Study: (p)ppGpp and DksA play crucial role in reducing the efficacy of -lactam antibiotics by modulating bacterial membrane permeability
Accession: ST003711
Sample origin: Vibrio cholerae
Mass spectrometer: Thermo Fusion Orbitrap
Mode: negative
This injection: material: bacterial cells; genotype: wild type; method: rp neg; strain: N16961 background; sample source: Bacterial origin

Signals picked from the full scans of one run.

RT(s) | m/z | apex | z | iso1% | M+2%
3 | 292.8691 | 3.3e4 | - | - | -
3 | 104.9279 | 3.1e4 | - | - | -
3 | 105.9357 | 2.5e4 | - | - | -
3 | 205.9233 | 2.4e4 | - | - | -
3 | 235.9088 | 1.3e4 | - | - | -
3 | 417.8547 | 1.3e4 | - | - | -
7 | 155.8969 | 1.9e4 | - | - | -
7 | 170.8840 | 6.8e3 | - | - | -
7 | 686.7516 | 4.5e3 | - | - | -
7 | 464.8031 | 3.9e3 | - | - | -
8 | 212.8847 | 1.7e4 | - | - | -
8 | 608.7356 | 4.1e3 | - | - | -
8 | 308.7696 | 3.7e3 | - | - | -
8 | 185.9474 | 3.3e3 | - | - | -
10 | 191.8550 | 2.2e4 | - | - | -
10 | 608.8089 | 5.5e3 | - | - | -
10 | 114.0195 | 5.0e3 | - | - | -
10 | 94.9948 | 4.2e3 | - | - | -
12 | 540.8212 | 1.4e4 | - | - | -
12 | 168.8754 | 5.3e3 | - | - | -
12 | 488.8288 | 3.8e3 | - | - | -
12 | 124.0402 | 3.0e3 | - | - | -
14 | 115.0147 | 4.7e3 | - | - | -
14 | 318.8715 | 4.2e3 | - | - | -
14 | 142.9750 | 4.1e3 | - | - | -
14 | 524.7757 | 3.0e3 | - | - | -
14 | 170.8726 | 2.9e3 | - | - | -
16 | 117.0191 | 3.3e4 | - | - | -
16 | 161.8756 | 9.6e3 | - | - | -
16 | 384.8623 | 7.0e3 | - | - | -
16 | 342.8774 | 4.7e3 | - | - | -
16 | 223.9629 | 4.3e3 | - | - | -
16 | 113.0606 | 3.9e3 | - | - | -
16 | 168.9489 | 3.4e3 | - | - | -
16 | 100.0038 | 3.3e3 | - | - | -
17 | 91.0147 | 9.5e3 | - | - | -
17 | 292.8964 | 3.7e3 | - | - | -
17 | 401.8526 | 3.7e3 | - | - | -
17 | 111.0086 | 3.2e3 | - | - | -
17 | 617.2254 | 3.1e3 | - | - | -
